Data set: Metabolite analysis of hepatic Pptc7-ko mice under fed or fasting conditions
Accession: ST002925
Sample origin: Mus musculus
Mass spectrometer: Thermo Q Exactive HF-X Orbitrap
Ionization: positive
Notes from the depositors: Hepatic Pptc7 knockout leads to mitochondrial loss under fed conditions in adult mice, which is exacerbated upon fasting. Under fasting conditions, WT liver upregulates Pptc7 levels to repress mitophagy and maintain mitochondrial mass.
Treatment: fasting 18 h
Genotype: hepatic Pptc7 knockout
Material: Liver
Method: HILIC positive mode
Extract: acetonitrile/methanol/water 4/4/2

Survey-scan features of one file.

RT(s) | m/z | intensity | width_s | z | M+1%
421 | 860.542 | 5.2e5 | 5 | 1 | 61
421 | 852.548 | 5.1e5 | 8 | 1 | 79
421 | 643.550 | 4.9e5 | 6 | - | -
421 | 476.384 | 4.1e5 | 7 | - | -
421 | 819.064 | 3.4e5 | 2 | - | -
421 | 902.572 | 2.9e5 | 2 | - | -
421 | 844.524 | 3.1e6 | 10 | 1 | 51
421 | 104.107 | 2.5e6 | 22 | - | -
421 | 125.107 | 1.5e6 | 13 | - | -
421 | 905.592 | 1.2e6 | 6 | 1 | 38
421 | 476.300 | 8.6e5 | 8 | 1 | 24
421 | 563.264 | 8.2e5 | 6 | 1 | 51
421 | 268.998 | 6.7e5 | 19 | - | -
421 | 842.563 | 4.8e5 | 4 | - | -
421 | 870.541 | 4.7e5 | 6 | - | -
421 | 169.133 | 4.2e5 | 16 | - | -
421 | 817.553 | 3.8e5 | 8 | - | -
421 | 531.426 | 3.1e5 | 3 | - | -
422 | 625.518 | 1.3e6 | 5 | 1 | 52
422 | 332.279 | 3.0e5 | 8 | - | -
422 | 341.304 | 2.8e5 | 5 | - | -
423 | 102.128 | 2.5e6 | 10 | 1 | 9
423 | 862.629 | 7.3e5 | 6 | - | -
423 | 391.331 | 3.4e5 | 7 | - | -
423 | 91.055 | 3.3e5 | 3 | - | -
423 | 490.399 | 2.6e6 | 8 | 1 | 34
423 | 767.576 | 6.9e5 | 9 | - | -
423 | 873.557 | 4.4e5 | 6 | - | -
424 | 887.562 | 2.6e6 | 6 | 1 | 51
424 | 904.588 | 2.4e6 | 7 | - | -
424 | 820.522 | 2.1e6 | 11 | - | -
424 | 240.101 | 1.2e6 | 9 | 1 | 26
424 | 285.253 | 1.2e6 | 15 | - | -
424 | 793.557 | 9.8e5 | 11 | - | -
424 | 818.602 | 9.3e5 | 7 | 1 | 49
424 | 860.615 | 8.1e5 | 6 | 1 | 67
424 | 800.576 | 4.2e5 | 10 | - | -
424 | 792.588 | 1.1e6 | 8 | 1 | 47
424 | 790.572 | 1.0e6 | 6 | 1 | 63
424 | 848.613 | 8.7e5 | 6 | - | -
424 | 819.570 | 5.9e5 | 6 | - | -
424 | 157.133 | 5.4e5 | 19 | - | -
425 | 599.503 | 1.2e6 | 6 | 1 | 50
425 | 824.616 | 1.0e6 | 6 | - | -
425 | 795.608 | 7.9e5 | 7 | 1 | 59
425 | 812.203 | 3.6e5 | 6 | - | -
426 | 802.535 | 1.2e6 | 12 | 1 | 60
426 | 766.572 | 1.2e6 | 7 | - | -
426 | 858.590 | 9.5e5 | 9 | - | -
426 | 777.236 | 4.2e5 | 6 | - | -
426 | 820.583 | 2.9e6 | 8 | 1 | 60
426 | 838.628 | 1.2e6 | 6 | - | -
426 | 818.566 | 9.6e5 | 8 | - | -
426 | 848.553 | 7.9e5 | 7 | - | -
426 | 820.620 | 5.7e5 | 6 | - | -
427 | 796.582 | 3.3e6 | 7 | 1 | 59
427 | 794.603 | 1.6e6 | 8 | - | -
427 | 792.551 | 1.5e6 | 9 | - | -
427 | 794.565 | 1.2e6 | 13 | 1 | 61
427 | 174.149 | 1.2e6 | 11 | - | -
427 | 826.533 | 7.1e5 | 9 | - | -
427 | 808.060 | 4.3e5 | 5 | - | -
427 | 768.588 | 1.6e6 | 7 | 1 | 45
427 | 821.527 | 1.2e6 | 9 | 1 | 82
427 | 772.547 | 6.8e5 | 12 | 1 | 74
427 | 776.578 | 4.7e5 | 8 | - | -
428 | 774.562 | 9.9e5 | 10 | 1 | 48
428 | 101.108 | 3.2e5 | 8 | - | -
429 | 603.533 | 7.8e5 | 3 | - | -
429 | 192.138 | 7.4e5 | 12 | - | -
429 | 363.300 | 4.8e5 | 10 | - | -
429 | 770.568 | 2.6e6 | 9 | 1 | 52
429 | 800.617 | 1.6e6 | 8 | 1 | 63
429 | 815.635 | 3.3e5 | 3 | - | -
430 | 116.107 | 2.3e6 | 3 | - | -
430 | 824.552 | 1.0e6 | 8 | 1 | 62
430 | 753.480 | 9.0e5 | 8 | - | -
430 | 763.709 | 8.2e5 | 5 | - | -
430 | 863.557 | 5.7e5 | 6 | - | -
430 | 794.507 | 7.5e5 | 5 | - | -
430 | 770.061 | 6.7e5 | 5 | - | -
430 | 746.604 | 5.6e5 | 5 | 1 | 74
430 | 575.503 | 5.4e5 | 5 | - | -
431 | 746.568 | 2.4e6 | 5 | 1 | 38
431 | 769.558 | 1.5e6 | 8 | - | -
431 | 781.052 | 1.4e6 | 6 | 1 | 61
431 | 729.525 | 6.1e5 | 2 | - | -
432 | 178.072 | 1.0e6 | 7 | - | -
432 | 836.546 | 6.7e5 | 6 | 1 | 58
432 | 537.168 | 3.5e5 | 5 | - | -
432 | 125.000 | 3.5e5 | 4 | - | -
432 | 770.507 | 3.0e5 | 4 | - | -
432 | 752.524 | 9.3e5 | 11 | 1 | 51
432 | 138.043 | 9.3e5 | 4 | - | -
432 | 766.534 | 6.4e5 | 4 | 1 | 60
432 | 681.483 | 6.2e5 | 12 | - | -
432 | 74.061 | 5.6e5 | 23 | - | -
432 | 720.552 | 5.1e5 | 3 | - | -
432 | 128.143 | 4.4e5 | 13 | - | -
432 | 720.590 | 4.1e5 | 3 | - | -
